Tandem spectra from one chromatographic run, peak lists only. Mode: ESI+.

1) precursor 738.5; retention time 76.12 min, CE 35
m=597.4 h=100

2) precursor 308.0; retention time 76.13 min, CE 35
m=307.9 h=100
m=279.9 h=91
m=244.0 h=54
m=265.9 h=44
m=201.9 h=13
m=245.0 h=7
m=290.1 h=6
m=208.0 h=5

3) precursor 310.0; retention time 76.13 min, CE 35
m=309.9 h=100
m=281.9 h=88
m=267.9 h=42
m=245.9 h=32
m=244.0 h=17
m=203.8 h=10
m=245.2 h=5
m=201.9 h=4

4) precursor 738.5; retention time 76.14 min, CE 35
m=597.3 h=100

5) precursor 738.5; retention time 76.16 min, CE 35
m=597.4 h=100

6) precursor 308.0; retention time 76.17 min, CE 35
m=307.9 h=100
m=279.9 h=87
m=243.9 h=51
m=265.8 h=38
m=202.0 h=12
m=290.1 h=7
m=245.0 h=5
m=208.9 h=5
m=208.0 h=4

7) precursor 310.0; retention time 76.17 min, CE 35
m=309.9 h=100
m=281.9 h=92
m=267.8 h=42
m=245.8 h=39
m=244.0 h=16
m=203.8 h=9
m=247.0 h=5
m=201.9 h=4

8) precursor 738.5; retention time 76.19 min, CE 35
m=597.4 h=100

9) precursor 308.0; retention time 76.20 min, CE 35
m=307.9 h=100
m=279.9 h=88
m=243.9 h=54
m=265.9 h=41
m=201.8 h=13
m=290.0 h=7
m=245.1 h=6
m=209.0 h=5
m=208.0 h=4

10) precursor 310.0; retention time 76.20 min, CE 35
m=281.9 h=100
m=309.9 h=92
m=245.9 h=39
m=267.8 h=35
m=244.0 h=19
m=204.0 h=8
m=247.1 h=5
m=202.0 h=4

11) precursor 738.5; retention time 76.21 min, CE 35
m=598.4 h=100
m=597.6 h=31

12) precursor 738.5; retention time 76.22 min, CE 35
m=597.4 h=100

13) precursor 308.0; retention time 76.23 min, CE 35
m=307.8 h=100
m=279.9 h=93
m=244.0 h=55
m=265.8 h=35
m=202.0 h=11
m=290.2 h=7
m=245.0 h=6
m=174.9 h=4
m=209.0 h=4
m=208.0 h=4

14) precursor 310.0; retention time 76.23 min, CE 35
m=309.9 h=100
m=281.9 h=93
m=267.9 h=42
m=245.9 h=33
m=243.9 h=21
m=203.9 h=11
m=245.1 h=5
m=201.8 h=4
m=292.0 h=4
m=247.0 h=4

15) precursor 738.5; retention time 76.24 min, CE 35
m=598.3 h=100

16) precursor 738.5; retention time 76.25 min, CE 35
m=597.4 h=100

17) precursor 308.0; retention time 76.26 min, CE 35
m=307.9 h=100
m=279.9 h=86
m=244.0 h=51
m=265.8 h=39
m=201.9 h=13
m=245.1 h=7
m=290.1 h=6
m=209.0 h=4

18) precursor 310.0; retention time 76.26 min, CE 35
m=309.9 h=100
m=281.9 h=88
m=267.8 h=37
m=245.9 h=32
m=244.0 h=19
m=203.8 h=9
m=247.0 h=5
m=202.0 h=5

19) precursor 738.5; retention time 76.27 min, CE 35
m=598.4 h=100
m=597.7 h=22

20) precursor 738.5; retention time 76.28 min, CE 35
m=597.3 h=100

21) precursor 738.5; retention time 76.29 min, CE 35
m=598.4 h=100
m=597.6 h=22

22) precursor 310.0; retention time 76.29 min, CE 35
m=309.9 h=100
m=281.9 h=89
m=267.8 h=42
m=246.0 h=24
m=243.9 h=16
m=204.0 h=10
m=245.3 h=7
m=292.1 h=5
m=247.0 h=4

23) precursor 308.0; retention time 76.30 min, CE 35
m=308.0 h=100
m=279.9 h=94
m=244.0 h=48
m=265.8 h=39
m=201.8 h=15
m=245.0 h=8
m=290.1 h=7
m=209.0 h=4

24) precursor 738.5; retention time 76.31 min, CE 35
m=597.4 h=100

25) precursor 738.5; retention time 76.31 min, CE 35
m=598.3 h=100

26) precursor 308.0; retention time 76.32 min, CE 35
m=307.9 h=100
m=279.9 h=91
m=244.0 h=53
m=265.8 h=43
m=201.9 h=13
m=244.9 h=7
m=290.1 h=6
m=207.9 h=5
m=208.9 h=5

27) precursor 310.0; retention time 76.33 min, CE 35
m=309.9 h=100
m=281.9 h=87
m=267.9 h=41
m=246.0 h=37
m=244.0 h=18
m=203.8 h=8

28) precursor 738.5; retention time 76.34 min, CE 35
m=597.3 h=100

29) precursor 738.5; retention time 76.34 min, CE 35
m=598.4 h=100
m=597.6 h=19

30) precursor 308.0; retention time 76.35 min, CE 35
m=307.9 h=100
m=279.9 h=90
m=244.0 h=50
m=265.8 h=46
m=201.9 h=14
m=245.0 h=8
m=290.1 h=6
m=209.1 h=5

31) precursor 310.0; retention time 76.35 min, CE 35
m=309.9 h=100
m=281.9 h=91
m=267.9 h=39
m=246.0 h=36
m=243.9 h=16
m=203.8 h=11
m=245.2 h=5
m=292.0 h=5
m=202.0 h=5
m=247.0 h=4

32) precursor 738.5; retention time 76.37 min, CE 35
m=597.3 h=100

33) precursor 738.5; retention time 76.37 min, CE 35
m=598.2 h=100

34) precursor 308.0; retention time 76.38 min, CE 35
m=307.9 h=100
m=279.9 h=93
m=244.0 h=59
m=265.9 h=43
m=202.0 h=12
m=245.0 h=8
m=290.1 h=6
m=208.9 h=4

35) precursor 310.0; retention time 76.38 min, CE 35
m=309.9 h=100
m=281.9 h=90
m=267.8 h=39
m=245.9 h=35
m=243.9 h=15
m=203.9 h=11
m=201.9 h=4
m=292.1 h=4
m=247.0 h=4

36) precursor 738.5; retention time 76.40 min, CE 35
m=597.3 h=100

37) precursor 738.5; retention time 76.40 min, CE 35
m=598.4 h=100
m=597.5 h=15

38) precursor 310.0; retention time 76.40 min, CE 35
m=309.9 h=100
m=281.9 h=99
m=267.8 h=43
m=245.8 h=37
m=243.9 h=15
m=203.9 h=8
m=246.9 h=5
m=202.0 h=4

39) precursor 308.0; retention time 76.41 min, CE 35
m=307.9 h=100
m=279.9 h=92
m=243.9 h=51
m=265.8 h=40
m=201.9 h=15
m=290.1 h=7
m=245.0 h=7
m=208.0 h=5
m=209.0 h=4

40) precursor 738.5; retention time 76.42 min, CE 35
m=597.4 h=100

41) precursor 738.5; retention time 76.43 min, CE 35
m=598.4 h=100
m=597.6 h=17

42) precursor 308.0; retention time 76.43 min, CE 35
m=308.0 h=100
m=280.0 h=93
m=243.9 h=53
m=265.8 h=41
m=201.8 h=15
m=245.0 h=7
m=289.9 h=6
m=209.0 h=5
m=207.9 h=4

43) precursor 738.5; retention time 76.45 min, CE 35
m=597.4 h=100

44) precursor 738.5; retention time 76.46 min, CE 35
m=598.5 h=100
m=597.6 h=23

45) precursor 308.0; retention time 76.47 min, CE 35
m=307.9 h=100
m=279.9 h=91
m=243.9 h=50
m=265.8 h=38
m=201.9 h=12
m=245.0 h=6
m=209.0 h=5
m=290.2 h=5

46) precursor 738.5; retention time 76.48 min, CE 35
m=597.4 h=100

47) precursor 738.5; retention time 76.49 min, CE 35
m=598.4 h=100
m=597.6 h=22

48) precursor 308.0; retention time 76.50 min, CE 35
m=307.9 h=100
m=279.9 h=91
m=244.0 h=51
m=265.8 h=39
m=201.9 h=13
m=245.0 h=7
m=290.2 h=6
m=209.0 h=4

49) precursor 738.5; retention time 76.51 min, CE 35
m=597.3 h=100

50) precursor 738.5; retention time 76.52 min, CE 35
m=598.4 h=100
m=597.5 h=19

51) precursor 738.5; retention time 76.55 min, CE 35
m=597.3 h=100

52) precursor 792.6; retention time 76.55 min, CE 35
m=614.3 h=100
m=613.3 h=20
m=596.5 h=12
m=335.1 h=6
m=758.0 h=5
m=595.6 h=5

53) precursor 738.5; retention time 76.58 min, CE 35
m=597.3 h=100

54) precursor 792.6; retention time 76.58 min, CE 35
m=614.5 h=100
m=613.6 h=32
m=596.4 h=18
m=758.4 h=9
m=335.3 h=5
m=336.3 h=5

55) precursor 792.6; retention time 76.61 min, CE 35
m=614.4 h=100
m=613.4 h=25
m=596.5 h=10
m=758.2 h=10
m=595.8 h=5

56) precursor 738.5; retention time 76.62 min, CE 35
m=597.4 h=100

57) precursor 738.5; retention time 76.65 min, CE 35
m=597.4 h=100

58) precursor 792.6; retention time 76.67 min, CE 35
m=614.5 h=100
m=613.6 h=28
m=596.5 h=14
m=758.0 h=9

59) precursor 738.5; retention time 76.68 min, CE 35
m=597.3 h=100

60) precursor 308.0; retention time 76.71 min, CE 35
m=308.0 h=100
m=279.9 h=95
m=243.9 h=52
m=265.9 h=40
m=201.8 h=15
m=290.1 h=9
m=244.9 h=6
m=208.9 h=4
m=208.0 h=4
m=174.9 h=4

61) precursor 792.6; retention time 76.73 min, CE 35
m=614.4 h=100
m=613.6 h=16
m=596.5 h=10
m=758.3 h=8

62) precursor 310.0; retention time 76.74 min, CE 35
m=281.9 h=100
m=309.9 h=98
m=267.9 h=38
m=245.9 h=34
m=243.9 h=21
m=203.9 h=9
m=245.2 h=6
m=202.0 h=5
m=246.9 h=5

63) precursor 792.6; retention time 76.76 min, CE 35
m=614.4 h=100
m=613.4 h=16
m=596.5 h=15
m=758.2 h=11

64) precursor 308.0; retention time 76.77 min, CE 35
m=307.9 h=100
m=279.9 h=88
m=243.9 h=52
m=265.9 h=39
m=201.9 h=15
m=244.9 h=7
m=290.1 h=6
m=209.0 h=4
m=208.0 h=4

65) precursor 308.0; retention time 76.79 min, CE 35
m=307.9 h=100
m=279.9 h=93
m=243.9 h=51
m=265.8 h=41
m=201.9 h=13
m=244.9 h=9
m=290.1 h=6
m=209.0 h=4

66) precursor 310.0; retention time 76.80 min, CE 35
m=309.9 h=100
m=281.9 h=93
m=267.9 h=40
m=245.9 h=37
m=243.9 h=15
m=203.8 h=10
m=292.0 h=6
m=247.0 h=6
m=201.9 h=5

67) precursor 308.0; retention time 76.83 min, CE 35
m=307.9 h=100
m=279.9 h=99
m=243.9 h=55
m=265.9 h=43
m=201.9 h=15
m=290.1 h=8
m=245.0 h=7
m=208.9 h=4
m=174.9 h=4

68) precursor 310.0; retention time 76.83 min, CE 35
m=309.9 h=100
m=281.8 h=86
m=267.9 h=39
m=245.9 h=32
m=243.9 h=16
m=203.9 h=9
m=292.1 h=5
m=245.3 h=5
m=247.0 h=5
m=201.9 h=5

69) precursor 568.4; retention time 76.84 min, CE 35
m=476.1 h=100
m=338.1 h=53
m=430.2 h=9
m=550.3 h=8
m=337.5 h=7
m=197.0 h=6
m=208.9 h=5
m=429.2 h=5

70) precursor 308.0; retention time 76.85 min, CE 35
m=307.9 h=100
m=279.9 h=92
m=243.9 h=57
m=265.8 h=40
m=201.8 h=14
m=290.2 h=8
m=245.0 h=6
m=208.1 h=5
m=208.9 h=4

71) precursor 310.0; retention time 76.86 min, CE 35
m=309.8 h=100
m=281.8 h=95
m=267.9 h=44
m=245.9 h=35
m=243.9 h=14
m=204.0 h=8
m=292.1 h=5

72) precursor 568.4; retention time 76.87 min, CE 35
m=476.1 h=100
m=338.1 h=52
m=430.3 h=12
m=550.3 h=7
m=337.5 h=6
m=209.0 h=5
m=429.2 h=5
m=458.3 h=5
m=197.0 h=5
m=185.0 h=4

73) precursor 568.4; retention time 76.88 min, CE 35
m=476.2 h=100
m=338.1 h=58
m=430.3 h=12
m=550.3 h=8
m=197.1 h=5
m=209.1 h=5
m=185.0 h=4
m=429.3 h=4
m=458.3 h=4

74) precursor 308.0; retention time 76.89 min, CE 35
m=307.9 h=100
m=279.9 h=92
m=243.9 h=54
m=265.9 h=37
m=201.9 h=15
m=245.0 h=9
m=290.0 h=4
m=209.0 h=4
m=208.0 h=4

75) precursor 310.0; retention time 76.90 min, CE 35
m=309.9 h=100
m=281.9 h=90
m=267.8 h=42
m=246.0 h=31
m=243.9 h=17
m=203.9 h=10
m=245.1 h=5
m=208.0 h=4

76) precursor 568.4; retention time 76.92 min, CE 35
m=476.2 h=100
m=338.2 h=50
m=430.2 h=10
m=550.2 h=6
m=337.4 h=5
m=197.1 h=5
m=429.2 h=4

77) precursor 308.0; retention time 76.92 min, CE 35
m=307.9 h=100
m=279.8 h=94
m=243.9 h=56
m=265.8 h=42
m=201.8 h=16
m=245.0 h=8
m=290.0 h=7
m=209.0 h=6
m=207.9 h=4

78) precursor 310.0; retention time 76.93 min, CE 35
m=309.9 h=100
m=281.9 h=94
m=267.8 h=39
m=246.0 h=34
m=243.9 h=16
m=203.9 h=9
m=245.0 h=4

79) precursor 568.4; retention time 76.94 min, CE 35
m=476.4 h=100
m=477.2 h=82
m=338.1 h=62
m=339.2 h=43
m=430.3 h=18
m=551.5 h=13
m=197.0 h=11
m=429.2 h=10
m=431.2 h=9
m=185.0 h=7

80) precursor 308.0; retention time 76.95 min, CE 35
m=279.9 h=100
m=307.9 h=96
m=243.9 h=48
m=265.8 h=42
m=201.9 h=14
m=245.0 h=9
m=290.1 h=7
m=208.9 h=5
m=207.9 h=4

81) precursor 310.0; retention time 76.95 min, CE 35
m=309.9 h=100
m=281.9 h=96
m=267.9 h=44
m=245.9 h=36
m=244.0 h=19
m=203.9 h=9
m=247.1 h=5
m=245.1 h=5
m=201.9 h=4
m=292.2 h=4

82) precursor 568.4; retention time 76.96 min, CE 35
m=476.2 h=100
m=338.2 h=41
m=430.3 h=9
m=550.2 h=9
m=337.6 h=8
m=429.1 h=6
m=458.3 h=5
m=323.2 h=5
m=209.0 h=4

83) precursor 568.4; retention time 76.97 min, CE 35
m=477.3 h=100
m=476.2 h=77
m=338.0 h=48
m=339.1 h=40
m=430.3 h=14
m=551.3 h=11
m=431.3 h=10
m=187.1 h=7
m=209.0 h=6
m=541.3 h=6

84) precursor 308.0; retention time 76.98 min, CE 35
m=307.9 h=100
m=279.8 h=91
m=243.9 h=52
m=265.8 h=40
m=201.9 h=13
m=244.9 h=7
m=290.1 h=5
m=209.1 h=4
m=208.1 h=4

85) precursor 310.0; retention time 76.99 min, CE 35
m=309.9 h=100
m=281.9 h=88
m=267.9 h=36
m=245.9 h=29
m=243.9 h=13
m=203.9 h=9
m=202.0 h=4

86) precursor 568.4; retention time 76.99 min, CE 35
m=476.1 h=100
m=338.1 h=51
m=430.2 h=6
m=429.5 h=5
m=550.2 h=5
m=208.9 h=4
m=458.3 h=4

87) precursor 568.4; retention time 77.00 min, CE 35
m=477.2 h=100
m=476.2 h=46
m=338.1 h=36
m=339.3 h=36
m=551.3 h=11
m=541.3 h=10
m=430.3 h=9
m=431.2 h=9
m=175.1 h=4
m=209.0 h=4

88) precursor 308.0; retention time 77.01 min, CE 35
m=307.9 h=100
m=279.9 h=85
m=243.9 h=48
m=265.9 h=37
m=202.0 h=12
m=245.0 h=6
m=290.0 h=5
m=209.0 h=4

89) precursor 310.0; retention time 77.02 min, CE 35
m=309.9 h=100
m=281.9 h=89
m=267.8 h=43
m=246.0 h=29
m=243.9 h=17
m=203.9 h=10
m=201.9 h=4
m=209.0 h=4
m=292.0 h=4

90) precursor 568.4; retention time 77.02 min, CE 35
m=476.1 h=100
m=338.1 h=49
m=430.3 h=10
m=550.2 h=8
m=209.0 h=5
m=185.0 h=5
m=429.3 h=4

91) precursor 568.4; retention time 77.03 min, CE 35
m=477.2 h=100
m=476.2 h=49
m=339.2 h=33
m=338.3 h=32
m=430.3 h=12
m=541.3 h=11
m=551.3 h=11
m=431.3 h=9
m=337.5 h=8
m=459.3 h=6

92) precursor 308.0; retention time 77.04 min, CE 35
m=307.9 h=100
m=279.9 h=82
m=244.0 h=48
m=265.8 h=37
m=201.9 h=13
m=290.0 h=9
m=244.9 h=7
m=209.1 h=4

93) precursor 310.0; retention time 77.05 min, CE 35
m=281.8 h=100
m=309.9 h=100
m=267.8 h=44
m=245.8 h=38
m=243.9 h=21
m=203.9 h=8
m=247.0 h=6
m=201.8 h=5
m=292.1 h=5

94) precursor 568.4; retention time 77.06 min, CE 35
m=476.3 h=100
m=338.2 h=40
m=475.7 h=10
m=550.3 h=8
m=430.3 h=7
m=337.5 h=6
m=197.1 h=6
m=187.2 h=5
m=415.2 h=5
m=173.0 h=4

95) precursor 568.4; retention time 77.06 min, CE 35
m=477.3 h=100
m=476.1 h=40
m=339.2 h=38
m=338.0 h=34
m=541.2 h=15
m=551.3 h=12
m=430.2 h=9
m=431.3 h=7
m=548.3 h=5
m=459.2 h=4

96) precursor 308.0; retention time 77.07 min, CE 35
m=307.9 h=100
m=279.9 h=99
m=243.9 h=56
m=265.9 h=42
m=201.9 h=17
m=245.1 h=9
m=290.1 h=6
m=174.8 h=5
m=208.9 h=4

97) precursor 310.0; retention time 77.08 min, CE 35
m=309.9 h=100
m=281.8 h=84
m=267.8 h=37
m=245.9 h=26
m=243.9 h=14
m=203.9 h=8
m=246.9 h=4
m=201.9 h=4

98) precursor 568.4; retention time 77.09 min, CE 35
m=476.2 h=100
m=338.1 h=39
m=430.2 h=8
m=550.3 h=5
m=209.0 h=4
m=185.1 h=4

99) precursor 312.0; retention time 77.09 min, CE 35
m=283.9 h=100
m=311.9 h=98
m=269.7 h=39
m=246.0 h=36
m=247.9 h=15
m=203.9 h=14
m=294.1 h=13
m=206.0 h=6
m=210.9 h=5
m=249.1 h=4

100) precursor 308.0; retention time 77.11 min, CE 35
m=307.9 h=100
m=279.9 h=91
m=243.9 h=56
m=265.8 h=43
m=201.9 h=16
m=245.0 h=7
m=208.9 h=5
m=207.9 h=4
m=290.1 h=4

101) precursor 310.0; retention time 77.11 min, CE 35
m=309.9 h=100
m=281.9 h=96
m=267.8 h=39
m=245.9 h=34
m=244.0 h=17
m=203.9 h=9
m=201.9 h=5
m=246.9 h=4
m=292.1 h=4

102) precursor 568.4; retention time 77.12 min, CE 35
m=476.1 h=100
m=338.1 h=30
m=430.1 h=6
m=550.2 h=5
m=458.3 h=5
m=197.1 h=5
m=209.0 h=4
m=337.4 h=4

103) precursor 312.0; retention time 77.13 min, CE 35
m=312.0 h=100
m=284.0 h=94
m=269.8 h=37
m=246.0 h=34
m=248.0 h=19
m=294.0 h=15
m=246.9 h=8
m=203.9 h=7
m=205.8 h=5
m=276.1 h=5

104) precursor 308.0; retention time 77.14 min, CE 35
m=307.9 h=100
m=279.9 h=92
m=243.9 h=51
m=265.8 h=40
m=201.9 h=14
m=290.1 h=8
m=245.0 h=7
m=208.9 h=4

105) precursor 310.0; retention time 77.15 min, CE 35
m=309.9 h=100
m=281.9 h=85
m=267.9 h=39
m=245.9 h=30
m=243.9 h=18
m=203.9 h=9
m=245.2 h=5
m=247.0 h=5
m=292.1 h=4
m=209.0 h=4

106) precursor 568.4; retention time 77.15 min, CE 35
m=476.2 h=100
m=338.1 h=28
m=430.4 h=6
m=550.2 h=5
m=209.1 h=5

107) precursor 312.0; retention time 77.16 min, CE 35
m=283.9 h=100
m=312.0 h=91
m=269.9 h=49
m=245.9 h=43
m=248.0 h=19
m=294.0 h=17
m=203.9 h=13
m=205.9 h=7
m=295.0 h=7

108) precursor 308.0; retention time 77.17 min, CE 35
m=307.9 h=100
m=279.9 h=92
m=243.9 h=54
m=265.8 h=41
m=201.9 h=13
m=245.0 h=8
m=290.0 h=5
m=208.0 h=4

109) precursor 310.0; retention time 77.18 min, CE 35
m=309.9 h=100
m=281.9 h=94
m=267.8 h=39
m=246.0 h=33
m=243.9 h=17
m=203.8 h=10
m=201.8 h=4

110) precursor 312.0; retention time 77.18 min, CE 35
m=311.9 h=100
m=283.9 h=85
m=269.9 h=46
m=246.0 h=37
m=247.9 h=17
m=294.0 h=11
m=204.0 h=9
m=247.0 h=8
m=205.8 h=5
m=209.9 h=4

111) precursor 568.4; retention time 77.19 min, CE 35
m=476.2 h=100
m=338.2 h=28
m=550.1 h=6
m=458.4 h=5

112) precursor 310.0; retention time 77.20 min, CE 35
m=309.9 h=100
m=281.9 h=93
m=267.9 h=43
m=246.0 h=34
m=243.9 h=19
m=203.9 h=11
m=202.0 h=5
m=247.0 h=5
m=292.3 h=4

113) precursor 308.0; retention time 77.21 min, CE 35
m=307.9 h=100
m=279.9 h=97
m=243.9 h=57
m=265.8 h=45
m=201.9 h=15
m=245.0 h=7
m=290.0 h=7
m=209.1 h=5
m=207.8 h=4

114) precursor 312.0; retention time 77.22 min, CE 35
m=283.9 h=100
m=311.9 h=92
m=269.9 h=36
m=245.9 h=27
m=247.9 h=18
m=294.0 h=12
m=203.9 h=7
m=247.0 h=5
m=254.1 h=4

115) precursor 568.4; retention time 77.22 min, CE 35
m=476.2 h=100
m=338.1 h=34
m=550.3 h=10
m=209.0 h=7
m=430.3 h=5

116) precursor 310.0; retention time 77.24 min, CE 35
m=309.9 h=100
m=281.9 h=96
m=267.9 h=40
m=245.9 h=36
m=244.0 h=17
m=203.8 h=8

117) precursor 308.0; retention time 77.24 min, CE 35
m=307.9 h=100
m=280.0 h=90
m=244.0 h=56
m=265.8 h=41
m=201.9 h=14
m=245.0 h=6
m=290.0 h=6
m=209.0 h=5
m=207.9 h=4

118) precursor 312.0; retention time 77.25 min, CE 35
m=283.9 h=100
m=311.9 h=95
m=269.8 h=41
m=246.0 h=36
m=294.0 h=18
m=248.0 h=16
m=203.9 h=9
m=205.9 h=9
m=210.0 h=6
m=295.1 h=5

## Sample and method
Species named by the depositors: Solanum lycopersicum
MS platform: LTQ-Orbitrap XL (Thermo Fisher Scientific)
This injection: dev stage: stage 3 fruit; organism: Solanum lycopersicum; isolate: KTP001
Project: Comparison of tomato fruit metabolites among fruit maturation
